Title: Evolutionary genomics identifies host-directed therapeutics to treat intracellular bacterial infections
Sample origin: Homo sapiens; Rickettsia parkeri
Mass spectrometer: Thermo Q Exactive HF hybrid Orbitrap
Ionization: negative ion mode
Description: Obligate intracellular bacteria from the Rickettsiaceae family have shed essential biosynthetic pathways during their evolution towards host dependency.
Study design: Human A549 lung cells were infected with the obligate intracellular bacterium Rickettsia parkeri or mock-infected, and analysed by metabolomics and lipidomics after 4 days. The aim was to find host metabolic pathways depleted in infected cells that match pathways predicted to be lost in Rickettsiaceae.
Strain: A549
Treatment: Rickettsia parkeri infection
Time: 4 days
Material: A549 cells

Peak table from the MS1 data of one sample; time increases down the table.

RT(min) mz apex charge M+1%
7.63 688.555 7.2e5 1 42
7.63 733.612 6.7e5 - -
7.63 942.679 5.5e5 - -
7.63 863.647 4.5e5 1 51
7.63 627.560 3.9e5 1 45
7.63 559.348 2.3e5 - -
7.63 705.570 1.6e6 1 47
7.63 691.555 1.0e6 1 50
7.63 730.640 3.1e5 - -
7.63 888.700 2.8e5 - -
7.63 751.569 2.3e5 1 59
7.63 968.696 2.1e5 - -
7.64 708.546 5.8e5 1 45
7.64 730.578 4.1e5 - -
7.64 664.589 4.0e5 1 41
7.64 694.600 2.1e5 - -
7.65 682.529 3.9e5 - -
7.65 848.620 3.2e5 1 55
7.65 666.541 2.2e5 - -
7.65 844.690 2.0e5 - -
7.66 887.695 9.1e5 - -
7.66 898.699 6.3e5 1 57
7.66 910.694 5.9e5 - -
7.66 684.571 4.0e5 - -
7.66 896.678 3.7e5 - -
7.66 734.613 3.3e5 - -
7.66 711.591 1.3e6 1 49
7.66 724.645 7.1e5 1 51
7.66 731.584 6.0e5 - -
7.66 885.679 3.9e5 - -
7.66 824.421 2.0e5 - -
7.67 702.608 2.7e5 1 32
7.67 841.412 2.0e5 1 42
7.68 780.565 3.3e5 - -
7.68 911.696 3.3e5 - -
7.68 984.739 2.6e5 - -
7.68 819.591 2.6e5 - -
7.68 713.571 2.4e5 - -
7.68 685.575 2.4e5 - -
7.68 648.594 2.3e5 - -
7.69 678.606 1.2e6 - -
7.69 668.578 9.5e5 - -
7.69 880.682 8.9e5 1 63
7.69 866.665 6.7e5 1 60
7.69 912.709 3.9e5 - -
7.69 301.789 3.3e5 - -
7.69 857.406 2.5e5 1 42
7.69 838.436 1.9e5 - -
7.69 394.263 5.9e5 - -
7.69 508.350 4.8e5 - -
7.69 783.369 3.0e5 1 37
7.69 841.570 2.7e5 - -
7.69 824.580 2.6e5 1 60
7.70 859.660 1.1e6 - -
7.70 838.596 9.4e5 1 47
7.70 832.648 5.6e5 1 45
7.70 862.637 2.3e5 - -
7.70 822.596 2.0e5 1 74
7.71 669.580 1.4e6 1 44
7.71 812.619 7.0e5 1 53
7.71 716.632 4.3e5 1 52
7.71 847.697 3.1e5 1 66
7.71 746.597 3.0e5 - -
7.71 864.612 2.9e5 1 42
7.71 632.599 2.6e5 1 45
7.71 792.583 2.6e5 1 54
7.71 642.561 2.6e5 - -
7.71 845.610 2.2e5 - -
7.71 781.569 2.0e5 1 54
7.71 680.613 1.9e5 - -
7.72 675.607 4.2e5 1 44
7.72 786.602 3.8e5 - -
7.72 938.688 3.5e5 1 68
7.72 796.577 3.0e5 1 49
7.72 864.673 2.1e5 - -
7.72 1420.209 1.9e5 1 74
7.72 981.729 6.1e5 1 64
7.72 967.712 5.7e5 1 64
7.72 953.702 2.6e5 - -
7.72 839.674 2.5e5 - -
7.72 978.718 2.0e5 - -
7.73 806.608 9.8e5 1 55
7.73 842.674 9.2e5 1 57
7.73 882.708 8.8e5 1 56
7.73 1009.749 7.8e5 1 69
7.73 679.606 7.2e5 - -
7.73 750.588 7.1e5 1 39
7.73 666.605 6.1e5 1 47
7.73 836.619 4.5e5 1 54
7.73 825.681 3.7e5 - -
7.73 828.694 2.6e5 1 37
7.73 1598.301 2.4e5 - -
7.73 792.430 1.9e5 - -
7.73 649.594 1.9e5 - -
7.74 888.717 1.1e6 1 51
7.74 720.627 8.3e5 1 31
7.74 796.666 3.2e5 - -
7.74 1571.284 3.1e5 1 72
7.74 301.795 2.7e5 - -
7.74 652.589 3.2e5 - -
7.75 294.179 5.7e5 - -
7.75 732.589 4.4e5 - -
7.75 878.687 2.5e5 - -
7.75 338.197 2.4e5 - -
7.76 221.154 4.6e5 - -
7.76 352.213 4.1e5 1 21
7.76 1033.760 3.9e5 - -
7.76 393.284 2.2e5 - -
7.77 903.690 1.2e6 - -
7.77 708.545 1.0e6 1 55
7.77 1597.299 2.4e5 - -
7.77 714.571 2.2e5 - -
7.78 687.558 8.5e5 - -
7.78 673.543 7.7e5 1 35
7.78 717.568 5.2e5 1 48
7.78 637.543 4.4e5 1 43
7.78 958.681 2.0e5 1 58
7.78 1018.744 2.0e5 - -
7.78 888.671 1.5e6 - -
7.78 704.621 6.6e5 - -
7.78 706.633 3.9e5 - -
7.78 670.543 2.8e5 1 37
7.78 805.625 2.1e5 - -
7.79 876.680 1.3e6 1 66
7.79 956.715 1.2e6 1 28
7.79 759.611 9.3e5 1 38
7.79 1032.758 5.2e5 - -
7.79 904.695 4.1e5 1 33
7.79 734.633 3.6e5 1 52
7.79 868.446 3.3e5 - -
7.79 851.666 3.2e5 - -
7.80 718.637 5.8e5 1 53
7.80 882.462 3.4e5 1 45
7.80 1023.701 2.0e5 - -
7.80 784.620 8.8e5 - -
7.80 730.413 8.3e5 1 34
7.80 748.649 4.9e5 1 73
7.80 1035.766 4.1e5 - -
7.80 681.525 3.5e5 - -
7.80 897.720 2.9e5 - -
7.80 707.640 2.2e5 - -
7.80 956.795 1.9e5 - -
7.80 710.549 1.9e5 - -
7.81 862.702 1.3e6 1 20
7.81 849.666 8.0e5 1 43
7.81 752.642 3.0e5 - -
7.81 244.064 2.4e5 - -
7.82 738.627 3.3e5 - -
7.83 790.435 9.6e5 - -
7.83 804.451 9.5e5 1 46
7.83 852.697 3.8e5 - -
7.83 383.175 1.8e5 - -
7.84 301.795 4.8e5 - -
7.84 664.617 4.7e5 - -
7.84 736.610 3.5e5 - -
7.84 785.626 3.4e5 - -
7.84 1036.770 3.0e5 1 36
7.84 787.436 2.3e5 - -
7.85 776.604 1.2e6 1 57
7.85 898.698 7.9e5 - -
7.85 701.589 3.1e5 - -
7.85 871.693 3.0e5 - -
7.85 1082.919 2.4e5 - -
7.85 663.559 2.0e5 - -
7.85 807.425 1.9e5 1 76
7.86 698.587 1.6e6 - -
7.86 791.438 4.1e5 1 52
7.86 822.593 3.3e5 - -
7.86 734.388 2.0e5 - -
7.86 954.723 1.1e6 - -
7.86 938.698 3.8e5 1 47
7.86 918.693 3.0e5 1 44
7.86 1110.951 2.4e5 - -
7.86 743.661 2.0e5 - -
7.87 869.686 1.3e6 1 59
7.87 771.646 2.7e5 - -
7.87 908.681 2.2e5 1 61
7.88 978.719 4.1e5 - -
7.88 221.676 4.0e5 2 22
7.88 950.707 3.6e5 1 53
7.88 1120.863 3.1e5 1 72
7.88 958.723 2.9e5 - -
7.88 1092.831 2.5e5 - -
7.88 256.083 2.4e5 - -
7.88 997.694 2.2e5 - -
7.88 711.590 1.9e5 - -
7.88 221.933 1.8e5 - -
7.89 911.717 1.6e6 - -
7.89 900.678 8.9e5 1 57
7.89 850.634 7.1e5 1 57
7.89 301.791 5.9e5 - -
7.89 927.684 4.1e5 - -
7.89 874.636 3.1e5 - -
7.89 221.683 3.0e5 - -
7.89 662.440 2.6e5 1 48
7.89 944.708 2.4e5 - -
7.89 937.706 2.3e5 - -
7.89 221.927 2.3e5 - -
7.89 222.420 2.3e5 - -
7.89 316.104 2.2e5 - -
7.89 986.662 1.2e6 1 65
7.89 745.633 1.1e6 - -
7.89 808.625 6.7e5 1 51
7.89 966.693 5.1e5 1 85
7.89 557.495 2.5e5 - -
7.89 683.568 2.4e5 1 48
7.89 779.617 2.2e5 - -
7.89 222.426 1.9e5 - -
7.89 766.669 1.9e5 - -
7.89 1037.694 1.9e5 - -
7.90 954.686 1.6e6 1 55
7.90 824.620 6.6e5 1 56
7.90 1050.708 3.5e5 1 53
7.90 971.675 3.3e5 1 67
7.90 742.657 3.1e5 - -
7.90 984.681 2.8e5 1 66
7.90 641.536 2.5e5 - -
7.90 493.361 2.2e5 - -
7.90 1208.826 2.2e5 1 63
7.91 477.468 2.3e5 1 51
7.91 223.028 2.0e5 - -
7.91 655.553 4.1e5 1 48
7.92 708.529 4.5e5 - -
7.93 721.613 9.6e5 - -
7.93 697.611 6.4e5 1 28
7.93 1010.704 2.7e5 1 77
7.93 561.304 2.4e5 1 39
7.93 957.695 1.9e5 - -
7.94 751.622 8.5e5 1 55
7.94 710.560 5.4e5 1 51
7.94 626.548 3.4e5 1 42
7.94 996.691 2.9e5 - -
7.94 720.587 2.4e5 - -
7.94 981.730 2.1e5 - -
7.94 722.560 1.8e5 1 54
7.95 695.596 1.1e6 1 45
7.95 684.543 1.1e6 1 41
7.95 657.524 6.9e5 1 51
7.95 671.597 2.8e5 1 53
7.95 445.260 2.5e5 - -
7.95 472.240 2.1e5 1 32
7.95 667.553 1.1e6 1 45
7.95 683.540 3.1e5 - -
7.95 931.675 2.9e5 - -
7.95 724.603 2.4e5 - -
7.96 664.554 8.1e5 1 35
7.96 776.604 3.9e5 - -
7.96 901.744 3.2e5 - -
7.96 1002.756 2.1e5 - -
7.97 719.585 4.2e5 - -
7.97 964.708 3.2e5 - -
7.98 899.692 1.2e6 1 58
7.98 908.638 7.6e5 1 43
7.98 1085.780 6.3e5 - -
7.98 911.612 1.9e5 - -
7.99 662.610 1.7e6 - -
7.99 806.598 1.1e6 1 64
7.99 888.670 5.7e5 - -
7.99 788.639 4.1e5 1 43
7.99 624.595 3.9e5 1 51
7.99 979.727 2.9e5 - -
7.99 796.625 2.4e5 - -
7.99 641.585 2.3e5 1 41
7.99 726.543 1.9e5 - -
8.00 786.631 7.2e5 1 49
8.00 879.705 4.9e5 1 42
8.00 836.697 4.1e5 - -
8.00 732.631 3.3e5 - -
8.00 720.616 3.1e5 - -
8.00 894.621 3.0e5 1 50
8.00 902.741 2.6e5 - -
8.00 803.629 2.5e5 - -
8.00 895.374 2.1e5 - -
8.00 1330.213 1.9e5 - -
8.00 878.699 1.9e5 - -
8.00 874.403 1.9e5 - -
8.00 708.616 1.0e6 - -
8.00 940.705 6.8e5 - -
8.00 648.620 5.8e5 - -
8.00 638.611 5.3e5 1 50
8.00 301.794 4.8e5 - -
8.00 1086.783 4.6e5 1 52
8.00 747.628 4.5e5 - -
8.00 1474.255 4.0e5 - -
8.00 943.717 3.1e5 1 59
8.00 774.625 2.6e5 - -
8.00 771.611 2.4e5 - -
8.00 789.550 2.2e5 - -
8.01 882.705 1.5e6 1 64
8.01 862.712 1.5e6 1 39
8.01 760.609 1.4e6 - -
8.01 690.572 7.8e5 - -
8.01 778.397 3.4e5 - -
8.01 882.462 3.4e5 - -
8.01 1448.239 3.2e5 1 119
8.01 940.800 2.3e5 - -
8.01 716.626 2.1e5 - -
8.01 950.696 2.1e5 - -
8.02 693.571 1.6e6 1 36
8.02 771.368 3.4e5 - -
8.02 818.422 3.0e5 - -
8.02 782.398 3.0e5 - -
8.02 764.642 2.6e5 - -
8.02 1341.886 2.0e5 - -
8.02 1331.217 1.9e5 - -
8.03 738.627 4.1e5 - -
8.03 868.447 3.0e5 - -
8.03 728.540 2.6e5 - -
8.03 737.651 2.3e5 - -
8.03 958.791 1.9e5 - -
8.03 712.619 1.1e6 - -
8.03 301.789 8.6e5 - -
8.03 777.395 7.4e5 - -
8.03 761.612 7.2e5 1 42
8.03 885.437 4.6e5 1 45
8.03 228.070 4.1e5 - -
8.03 770.608 4.1e5 - -
8.03 691.573 3.8e5 - -
8.03 957.728 3.5e5 1 60
8.03 1061.781 3.4e5 1 82
8.03 772.363 3.2e5 - -
8.03 1475.258 3.2e5 - -
8.03 1034.712 2.8e5 1 60
8.03 1354.258 2.6e5 - -
8.03 775.629 2.6e5 - -
8.03 851.678 2.0e5 - -
8.03 770.643 2.0e5 - -
8.03 1111.795 1.9e5 - -
8.04 938.692 1.6e6 1 57
8.04 620.599 1.4e6 1 44
8.04 674.630 7.8e5 - -
8.04 770.365 7.1e5 - -
8.04 924.676 4.5e5 1 86
8.04 733.600 4.4e5 - -
8.04 834.641 3.1e5 1 68
8.04 745.633 2.6e5 - -
8.04 984.744 2.5e5 - -
8.04 722.428 2.0e5 - -
8.04 391.274 1.9e5 - -
8.04 255.225 1.9e5 - -
8.04 941.802 1.9e5 - -
8.05 894.372 5.2e5 - -
8.05 734.596 5.0e5 - -
8.05 731.629 3.3e5 - -
8.05 1020.696 3.0e5 1 64
8.05 955.675 2.1e5 - -
8.05 1499.258 1.9e5 - -
8.06 697.616 1.2e6 1 33
8.06 932.638 3.7e5 - -
8.06 970.669 3.0e5 1 64
8.06 764.604 2.1e5 - -
8.06 792.635 1.9e5 - -
8.07 894.717 5.7e5 1 52
8.07 544.441 2.9e5 - -
8.08 734.638 2.7e5 - -
8.08 712.644 2.6e5 - -
8.08 640.582 2.3e5 - -
8.08 673.626 1.3e6 - -
8.08 704.632 7.1e5 - -
8.08 807.425 2.5e5 - -
8.08 810.596 2.3e5 - -
8.09 985.750 3.3e5 - -
8.09 933.641 2.2e5 1 57
8.09 716.638 2.1e5 - -
8.10 664.628 1.3e6 1 57
8.10 718.637 1.2e6 1 66
8.10 898.693 6.3e5 - -
8.10 756.664 4.4e5 1 49
8.10 970.729 3.2e5 - -
8.10 672.631 2.7e5 - -
8.11 708.608 9.1e5 - -
8.11 715.640 4.3e5 - -
8.12 872.676 6.2e5 - -
8.13 913.711 5.3e5 - -
8.13 969.730 5.2e5 - -
8.13 890.696 3.9e5 1 71
8.13 813.680 2.9e5 - -
8.13 938.726 2.1e5 1 66
8.13 808.601 2.1e5 - -
8.14 956.717 3.7e5 - -
8.14 883.626 3.5e5 - -
8.14 710.557 2.5e5 1 42
8.14 1011.765 1.3e6 1 66
8.14 868.607 2.7e5 1 56
8.16 882.623 6.3e5 - -
8.16 690.625 5.4e5 - -
8.16 942.719 4.3e5 - -
8.17 980.737 2.3e5 - -
8.17 739.622 1.1e6 1 42
8.17 968.699 3.0e5 - -
8.17 885.597 2.0e5 - -
8.18 886.697 1.5e6 - -
8.18 1037.781 1.1e6 1 68
8.18 862.693 7.6e5 1 58
8.18 811.400 2.3e5 - -
8.19 840.693 9.4e5 1 54
8.19 508.350 6.7e5 - -
8.19 848.677 6.4e5 - -
8.19 301.793 2.7e5 - -
8.20 876.668 8.2e5 1 63
